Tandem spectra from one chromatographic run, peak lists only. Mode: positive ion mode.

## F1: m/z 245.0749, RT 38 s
91.8912: 5%, 111.0479: 3%, 114.0665: 23%, 125.0329: 3%, 176.8487: 3%, 188.9861: 3%, 202.9353: 3%, 203.0533: 17%, 245.0749: 100%

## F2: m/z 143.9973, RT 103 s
72.0812: 4%, 81.0701: 5%, 84.9599: 100%, 100.1123: 21%, 102.9705: 15%, 114.1155: 14%, 120.9811: 4%, 121.9665: 4%

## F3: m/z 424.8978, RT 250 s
72.8941: 3%, 82.9453: 4%, 90.9768: 100%, 101.0600: 6%, 168.0865: 4%, 220.9349: 61%, 237.9188: 4%, 241.2104: 4%, 288.9227: 32%, 371.2222: 4%

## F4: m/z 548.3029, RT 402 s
69.0339: 3%, 119.0859: 100%, 120.0893: 10%, 133.0652: 16%, 263.1283: 5%

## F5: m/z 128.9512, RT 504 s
77.9990: 13%, 86.0066: 7%, 87.0042: 100%, 87.0555: 3%, 88.9527: 12%, 96.0094: 9%, 111.9685: 4%, 112.9671: 3%, 113.9640: 55%

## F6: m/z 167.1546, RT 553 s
84.9599: 100%, 102.9705: 14%, 120.9812: 4%, 125.9866: 5%, 143.9973: 5%, 167.1546: 12%

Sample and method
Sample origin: Homo sapiens
Mass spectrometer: Q Exactive
Material: serum
Title: U19 T1000 Serum Untargeted Metabolomics
MassIVE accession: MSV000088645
